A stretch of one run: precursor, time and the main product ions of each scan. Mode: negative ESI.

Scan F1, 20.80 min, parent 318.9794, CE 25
>50% at m/z 168.9893; 202.0788; 318.9797.
20-50% at m/z 118.9923.
5-20% at m/z 202.1011.
<5% at m/z 169.9927; 202.1076.

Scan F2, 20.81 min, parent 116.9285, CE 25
>50% at m/z 99.9255; 116.9282.
5-20% at m/z 73.0290.
<5% at m/z 57.9359; 59.9139; 99.0085.

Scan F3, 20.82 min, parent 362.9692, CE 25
>50% at m/z 168.9893; 202.0788; 318.9798.
20-50% at m/z 118.9923.
5-20% at m/z 202.1012; 202.1074.
<5% at m/z 67.0541; 92.0220; 100.9751; 117.0803; 169.9935; 201.0714; 202.1138; 202.8864; 207.8570; 257.1211; 319.9837.

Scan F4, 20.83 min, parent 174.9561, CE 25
>50% at m/z 146.9612.
20-50% at m/z 118.9661.
5-20% at m/z 56.9532; 60.0523; 103.0850.

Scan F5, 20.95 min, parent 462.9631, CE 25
>50% at m/z 202.0788.
5-20% at m/z 202.1010.
<5% at m/z 104.9542; 168.9893; 187.9146; 202.0381; 202.1076; 202.1136; 218.9863; 268.9827; 418.9737.

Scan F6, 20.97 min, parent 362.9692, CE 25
>50% at m/z 168.9894; 202.0788; 318.9795.
20-50% at m/z 118.9924.
5-20% at m/z 202.0440; 202.0504; 202.1012.
<5% at m/z 73.9987; 75.8855; 78.8830; 169.9931; 202.1074; 202.8872; 303.8994; 319.9825; 362.9724.

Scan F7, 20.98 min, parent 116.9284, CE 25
>50% at m/z 99.9255; 116.9282.
5-20% at m/z 73.0291.
<5% at m/z 83.9060; 99.0083; 113.1018.

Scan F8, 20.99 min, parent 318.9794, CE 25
>50% at m/z 168.9893; 318.9797.
20-50% at m/z 118.9923; 202.0788.
5-20% at m/z 202.1013.
<5% at m/z 169.9930; 202.1074; 202.8886.

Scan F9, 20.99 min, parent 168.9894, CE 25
>50% at m/z 168.9893.
<5% at m/z 56.0320; 150.9350; 150.9412.

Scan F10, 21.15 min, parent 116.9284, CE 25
>50% at m/z 99.9255; 116.9282.
5-20% at m/z 73.0291.
<5% at m/z 56.0413; 99.0084.

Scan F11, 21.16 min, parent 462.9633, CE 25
>50% at m/z 202.0788.
5-20% at m/z 168.9894; 202.1012.
<5% at m/z 89.1162; 99.0523; 121.8692; 201.0710; 202.0442; 218.9861; 268.9814; 424.7474.

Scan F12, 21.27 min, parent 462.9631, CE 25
>50% at m/z 202.0788.
5-20% at m/z 168.9893; 202.0497; 202.1012; 418.9738.
<5% at m/z 154.9596; 201.0710; 202.8886; 218.9861; 246.0760; 320.2510; 342.3630.

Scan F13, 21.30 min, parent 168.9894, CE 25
>50% at m/z 168.9893.
<5% at m/z 54.9778; 70.1741; 73.7565; 76.1870; 79.4735; 82.5623; 108.7210; 109.6228; 135.4402; 137.3421; 138.8979; 165.5222.

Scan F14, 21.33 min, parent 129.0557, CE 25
>50% at m/z 129.0556.
20-50% at m/z 54.9359; 105.9158.

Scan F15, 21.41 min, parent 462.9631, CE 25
>50% at m/z 202.0788.
5-20% at m/z 202.0504; 202.1010.
<5% at m/z 67.0200; 69.0343; 87.9712; 92.9694; 98.9263; 134.0161; 168.9892; 202.0379; 202.1074; 202.1136; 202.1261; 202.8869; 218.9860.

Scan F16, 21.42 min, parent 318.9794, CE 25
>50% at m/z 168.9893; 202.0788; 318.9798.
20-50% at m/z 118.9923.
5-20% at m/z 202.1010.
<5% at m/z 169.9925; 202.1074; 202.8884.

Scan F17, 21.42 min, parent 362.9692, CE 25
>50% at m/z 168.9893; 202.0788; 318.9798.
20-50% at m/z 118.9923.
5-20% at m/z 202.1012; 202.1075.
<5% at m/z 84.0563; 169.9927; 178.8588; 199.0214; 202.8868; 284.0570; 317.9558; 319.0012; 319.9830; 329.1211.

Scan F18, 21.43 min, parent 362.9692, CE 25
>50% at m/z 202.0788.
20-50% at m/z 168.9893; 318.9797.
5-20% at m/z 118.9923; 202.1008; 202.1075; 319.9834.
<5% at m/z 135.0932; 154.8595; 169.9925; 201.0710; 202.1139; 202.8875; 214.9687; 215.1178; 318.9579; 325.6856; 338.0187.

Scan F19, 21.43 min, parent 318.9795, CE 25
>50% at m/z 168.9893; 202.0788; 318.9798.
20-50% at m/z 118.9923.
5-20% at m/z 169.9928; 202.1010.
<5% at m/z 90.9186; 137.9721; 150.9209; 150.9367; 150.9449; 201.0720; 202.1075; 202.1198; 202.8871; 229.8267.

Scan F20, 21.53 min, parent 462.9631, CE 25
>50% at m/z 202.0788.
5-20% at m/z 202.0500; 202.1011.
<5% at m/z 149.8106; 168.9893; 188.8300; 196.9840; 197.8282; 201.0713; 202.1074; 202.1135; 202.8868; 218.9859; 373.3392; 418.9727.

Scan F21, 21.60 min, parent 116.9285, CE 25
>50% at m/z 116.9282.
20-50% at m/z 99.9255.
5-20% at m/z 73.0291; 100.9256.
<5% at m/z 51.9457; 76.8808.

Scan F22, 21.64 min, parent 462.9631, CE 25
>50% at m/z 202.0788.
5-20% at m/z 202.1012; 218.9864.
<5% at m/z 113.0968; 168.9893; 190.9381; 202.0440; 202.1074; 202.1199; 268.9850; 275.8969; 342.8857; 418.9739.

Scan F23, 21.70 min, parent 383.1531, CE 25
>50% at m/z 202.0788.
20-50% at m/z 383.1539.
5-20% at m/z 96.9598; 202.1012.
<5% at m/z 64.9196; 140.9600; 202.1074; 202.1135; 202.1324; 202.8882; 262.2424; 317.3836; 361.1089.

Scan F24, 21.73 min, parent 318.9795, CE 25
>50% at m/z 168.9893; 318.9798.
20-50% at m/z 118.9923; 202.0788.
5-20% at m/z 202.1010.
<5% at m/z 169.9929; 202.1075; 202.1136.

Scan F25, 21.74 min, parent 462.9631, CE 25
>50% at m/z 202.0788.
5-20% at m/z 168.9892; 202.0504; 202.1011.
<5% at m/z 80.9093; 106.0690; 202.0443; 202.1074; 202.8890; 218.9865.

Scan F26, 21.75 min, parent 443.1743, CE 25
>50% at m/z 202.0788; 443.1743.
5-20% at m/z 202.0444; 202.1010.
<5% at m/z 96.9599; 202.1074; 202.8861; 202.9815; 286.3209.

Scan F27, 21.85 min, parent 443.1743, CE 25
>50% at m/z 202.0788.
20-50% at m/z 443.1749.
5-20% at m/z 202.1010.
<5% at m/z 84.9648; 96.9598; 134.8953; 150.9363; 202.1074; 202.1143.

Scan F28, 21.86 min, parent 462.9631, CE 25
>50% at m/z 202.0788.
5-20% at m/z 168.9893; 202.0501; 202.1010; 218.9863; 418.9741.
<5% at m/z 79.1068; 83.9256; 124.1343; 202.1139; 202.8884; 235.2067; 243.8445; 389.2146; 417.3573.

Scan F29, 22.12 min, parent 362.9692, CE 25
>50% at m/z 168.9893; 202.0788; 318.9798.
20-50% at m/z 118.9923.
5-20% at m/z 202.1009.
<5% at m/z 169.9927; 185.0647; 201.0713; 202.1074; 202.1142; 202.8883; 319.0015; 319.9833.

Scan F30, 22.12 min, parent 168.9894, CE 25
>50% at m/z 168.9893.
<5% at m/z 57.9409; 117.8551; 128.1148; 150.9365.

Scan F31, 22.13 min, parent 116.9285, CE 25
>50% at m/z 99.9255; 116.9282.
5-20% at m/z 73.0291.
<5% at m/z 59.0134; 99.0086.

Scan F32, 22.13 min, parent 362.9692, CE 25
>50% at m/z 168.9893; 202.0788.
20-50% at m/z 318.9797.
5-20% at m/z 118.9924; 202.0961; 202.1006; 202.1079.
<5% at m/z 107.0043; 150.9377; 169.9930; 202.1127; 202.8868; 288.0493; 319.9826.

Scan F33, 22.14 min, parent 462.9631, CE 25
>50% at m/z 202.0788.
5-20% at m/z 168.9893; 202.1011; 218.9863; 418.9740.
<5% at m/z 67.9594; 118.8547; 125.1189; 132.0844; 152.0931; 202.0381; 202.0445; 202.1138; 202.1984; 268.9838; 284.9319; 362.0923; 383.7208.

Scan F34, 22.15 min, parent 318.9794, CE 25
>50% at m/z 168.9893; 318.9798.
20-50% at m/z 118.9923; 202.0788.
5-20% at m/z 202.0960; 202.1007.
<5% at m/z 169.9931; 202.1075; 202.1137.

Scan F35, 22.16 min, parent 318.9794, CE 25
>50% at m/z 168.9893; 202.0788; 318.9798.
20-50% at m/z 118.9923.
5-20% at m/z 169.9926; 202.1013.
<5% at m/z 128.8737; 202.1074; 202.8880.

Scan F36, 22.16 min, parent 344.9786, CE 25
>50% at m/z 202.0788.
5-20% at m/z 202.1012; 202.1074.
<5% at m/z 85.8705; 108.8537; 150.9344; 150.9425; 150.9505; 174.9297; 196.8890; 201.0711; 202.8888; 280.9826; 290.1137.

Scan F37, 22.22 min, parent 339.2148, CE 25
>50% at m/z 202.0788.
20-50% at m/z 271.2283.
5-20% at m/z 202.1012; 339.2155.
<5% at m/z 68.0919; 68.9814; 167.1430; 201.0701; 202.0388; 202.0432; 202.1073; 202.1134; 202.8862; 272.2318; 291.1950.

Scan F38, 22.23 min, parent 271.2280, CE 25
>50% at m/z 271.2281.
20-50% at m/z 202.0788.
5-20% at m/z 202.1012.
<5% at m/z 101.0999; 138.9615; 141.1283; 150.9377; 181.0542; 202.0497; 202.1138; 202.8864; 225.2225; 253.2185; 254.2210.

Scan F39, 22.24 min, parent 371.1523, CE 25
>50% at m/z 202.0788.
5-20% at m/z 202.1013; 202.1074; 327.1632.
<5% at m/z 66.9376; 70.0345; 160.9391; 202.0432; 202.8891; 328.1660; 349.6961; 367.0966; 371.1523.

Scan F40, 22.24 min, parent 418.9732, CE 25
>50% at m/z 202.0788.
5-20% at m/z 168.9893; 202.0503; 202.1012; 418.9741.
<5% at m/z 126.0248; 171.9409; 195.8968; 201.0709; 202.1074; 202.1135; 202.8880; 218.9864; 243.0541; 265.0009; 268.9829; 327.1474; 373.1532.

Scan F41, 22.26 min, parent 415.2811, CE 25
>50% at m/z 202.0788.
5-20% at m/z 202.1013; 202.1074; 385.2712; 415.2823.
<5% at m/z 68.9805; 74.0243; 76.0717; 87.0561; 99.0561; 129.0666; 141.0668; 159.0776; 173.0568; 201.0231; 202.8884; 327.1634; 371.1537.

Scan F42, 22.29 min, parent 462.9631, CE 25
>50% at m/z 202.0788.
5-20% at m/z 168.9894; 202.0505; 202.1013; 218.9861; 418.9740.
<5% at m/z 77.0106; 95.1095; 161.0635; 201.0718; 202.1075; 202.8870; 202.9882; 268.9832; 288.0868; 375.8331.

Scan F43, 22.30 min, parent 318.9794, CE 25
>50% at m/z 168.9893; 202.0788; 318.9798.
20-50% at m/z 118.9923.
5-20% at m/z 202.1010; 202.1077.
<5% at m/z 119.9959; 169.9927; 202.0435; 202.1201; 202.8894.

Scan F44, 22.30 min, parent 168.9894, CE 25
>50% at m/z 168.9893.
<5% at m/z 106.9359; 127.8871; 161.9775.

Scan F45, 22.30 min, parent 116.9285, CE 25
>50% at m/z 99.9255; 116.9282.
5-20% at m/z 73.0291.
<5% at m/z 74.0241; 100.8743; 107.1313.

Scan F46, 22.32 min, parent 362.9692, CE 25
>50% at m/z 168.9893; 202.0788; 318.9798.
20-50% at m/z 118.9924.
5-20% at m/z 202.1010.
<5% at m/z 119.0538; 169.9930; 202.1073; 202.1139; 202.8889; 319.9827; 334.1574.

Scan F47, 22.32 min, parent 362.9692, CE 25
>50% at m/z 202.0788.
20-50% at m/z 168.9893; 318.9798.
5-20% at m/z 118.9924; 202.1011; 202.1074.
<5% at m/z 77.0510; 150.9406; 152.8833; 165.0865; 202.1136; 202.1202; 263.2861; 319.9839; 336.1538.

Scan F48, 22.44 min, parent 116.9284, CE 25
>50% at m/z 99.9255; 116.9282.
5-20% at m/z 73.0291.
<5% at m/z 73.1064; 99.0085.

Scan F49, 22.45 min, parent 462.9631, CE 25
>50% at m/z 202.0788.
5-20% at m/z 168.9893; 202.0499; 202.1010; 218.9864.
<5% at m/z 144.8205; 182.9084; 202.1145; 202.8882; 268.9827; 389.3862; 397.3669; 418.9734.

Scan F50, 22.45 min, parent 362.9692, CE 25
>50% at m/z 168.9893; 202.0788; 318.9797.
5-20% at m/z 118.9923; 202.1011; 202.1075; 319.9830.
<5% at m/z 83.0401; 119.9379; 126.0187; 150.9344; 150.9427; 150.9502; 169.9925; 182.8487; 202.8880; 334.0844; 350.7206.

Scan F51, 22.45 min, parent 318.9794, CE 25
>50% at m/z 168.9893; 202.0788; 318.9799.
20-50% at m/z 118.9923.
5-20% at m/z 169.9928; 202.1012.
<5% at m/z 84.9845; 119.9956; 148.0389; 155.0448; 158.8268; 211.9280; 294.1431.

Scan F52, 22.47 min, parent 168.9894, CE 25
>50% at m/z 168.9893.
<5% at m/z 54.0117; 73.0728; 117.0650; 136.8412; 150.9497.

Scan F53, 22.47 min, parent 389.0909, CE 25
>50% at m/z 202.0788.
5-20% at m/z 202.1012.
<5% at m/z 79.9570; 98.8965; 137.8981; 150.9401; 202.1073; 202.1142; 202.1192; 202.8872; 283.9013; 303.1402; 389.0918.

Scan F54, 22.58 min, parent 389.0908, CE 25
>50% at m/z 202.0788.
5-20% at m/z 202.0499; 202.1012; 389.0908.
<5% at m/z 79.9569; 80.9648; 103.1249; 108.1072; 117.9880; 201.0716; 202.1143; 202.8868; 219.8117; 221.2469; 296.8544; 346.2555.

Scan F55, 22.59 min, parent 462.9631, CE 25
>50% at m/z 202.0788.
5-20% at m/z 168.9893; 202.0501; 202.1011; 218.9862; 418.9738.
<5% at m/z 160.1903; 185.9387; 201.0710; 202.1075; 202.1135; 202.8876; 268.9837; 317.8575; 330.0153; 371.7865; 393.7605; 419.9750.

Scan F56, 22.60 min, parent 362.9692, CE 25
>50% at m/z 202.0788.
20-50% at m/z 168.9893; 318.9799.
5-20% at m/z 118.9924; 202.1010.
<5% at m/z 66.0569; 80.0950; 202.1143; 202.8855; 319.0018; 319.9830.

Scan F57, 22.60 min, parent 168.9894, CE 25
>50% at m/z 168.9893.
<5% at m/z 65.7372; 84.5501; 113.1747; 124.1247; 148.4578.

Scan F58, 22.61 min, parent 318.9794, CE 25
>50% at m/z 168.9893; 318.9798.
20-50% at m/z 118.9923; 202.0788.
<5% at m/z 169.9926; 202.0442; 202.1010; 202.1074.

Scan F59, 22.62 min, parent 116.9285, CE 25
>50% at m/z 99.9255; 116.9282.
5-20% at m/z 73.0291.
<5% at m/z 58.9371; 59.9015; 64.9584; 67.8804.

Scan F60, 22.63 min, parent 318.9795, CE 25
>50% at m/z 168.9893; 202.0788; 318.9798.
20-50% at m/z 118.9923.
5-20% at m/z 202.1009.
<5% at m/z 119.9958; 150.9408; 158.9294; 164.0271; 169.9928; 180.8728; 202.0434; 202.1075; 202.1199; 270.8342; 280.8143.

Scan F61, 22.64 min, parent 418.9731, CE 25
>50% at m/z 202.0788.
5-20% at m/z 168.9894; 202.0504; 202.1011; 218.9860; 418.9739.
<5% at m/z 72.8892; 104.8689; 126.8995; 138.1841; 202.0386; 202.0430; 202.1075; 202.1135; 202.1262; 202.8865.

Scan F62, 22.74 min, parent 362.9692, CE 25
>50% at m/z 168.9893; 202.0788; 318.9797.
20-50% at m/z 118.9924.
5-20% at m/z 202.1012; 202.1077.
<5% at m/z 63.9517; 89.0761; 106.0798; 119.9960; 169.9931; 202.0432; 202.8880; 319.9825.

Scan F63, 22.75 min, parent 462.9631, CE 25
>50% at m/z 202.0788.
20-50% at m/z 418.9740.
5-20% at m/z 168.9893; 202.1012; 218.9862.
<5% at m/z 196.9852; 201.0705; 202.1074; 202.8867; 268.9834; 346.3682; 409.3194; 419.9771; 450.3367.

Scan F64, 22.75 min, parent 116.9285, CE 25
>50% at m/z 99.9255; 116.9282.
5-20% at m/z 73.0291.
<5% at m/z 99.0084; 112.0080.

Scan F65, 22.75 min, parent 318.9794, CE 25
>50% at m/z 168.9893; 318.9798.
20-50% at m/z 118.9923; 202.0788.
<5% at m/z 169.9927; 202.1010; 202.1075; 202.1136; 202.8879.

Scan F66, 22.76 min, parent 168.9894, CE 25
>50% at m/z 168.9893.
<5% at m/z 62.9927; 67.9625; 87.1018; 104.9965.

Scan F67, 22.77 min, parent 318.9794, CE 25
>50% at m/z 168.9893; 202.0788; 318.9798.
20-50% at m/z 118.9923.
5-20% at m/z 202.1013.
<5% at m/z 119.9958; 169.9927; 176.9377; 202.0389; 202.1075; 202.1134; 202.8877.

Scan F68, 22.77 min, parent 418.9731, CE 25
>50% at m/z 202.0788.
5-20% at m/z 168.9892; 202.0500; 202.1011; 218.9862; 418.9741.
<5% at m/z 150.9223; 150.9305; 150.9382; 158.1126; 202.1137; 202.8866; 329.9382.

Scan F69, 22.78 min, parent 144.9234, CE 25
>50% at m/z 100.9333.
20-50% at m/z 101.0604.
5-20% at m/z 83.0498.

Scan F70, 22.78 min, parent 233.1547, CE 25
>50% at m/z 202.0788.
20-50% at m/z 233.1548.
5-20% at m/z 202.0498; 202.1011.
<5% at m/z 99.0649; 136.1655; 144.9070; 202.8870; 205.1325.

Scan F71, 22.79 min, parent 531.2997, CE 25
>50% at m/z 202.0788.
5-20% at m/z 202.0500; 202.1010.
<5% at m/z 85.0662; 201.0715; 201.2359; 202.0367; 202.0445; 202.1074; 202.1141; 202.1190; 202.8874; 204.2468; 384.4352.

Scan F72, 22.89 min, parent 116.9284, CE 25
>50% at m/z 99.9255; 116.9282.
5-20% at m/z 73.0291.
<5% at m/z 99.0086; 100.9257.

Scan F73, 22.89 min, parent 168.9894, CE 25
>50% at m/z 168.9894.
<5% at m/z 51.3085; 51.6327; 55.4222; 55.6550; 59.6749; 81.8267; 91.4178; 95.8506; 102.8114; 135.9763; 141.2234.

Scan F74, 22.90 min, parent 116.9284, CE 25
>50% at m/z 99.9255; 116.9282.
5-20% at m/z 73.0291; 100.9256.

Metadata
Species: Homo sapiens
Instrument: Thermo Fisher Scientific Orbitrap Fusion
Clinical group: maternal vitamin D deficient (25-D <20 ng/mL)
Material: infant stool
Extract: methanol
Run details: chromatography: Reversed phase; Phenomenex Luna C18 (100 mm x 1 mm, 3-micron, 100 angstrom Pore); vitamin d status: Low; sample source: Infant Stool MS Ionization
Study: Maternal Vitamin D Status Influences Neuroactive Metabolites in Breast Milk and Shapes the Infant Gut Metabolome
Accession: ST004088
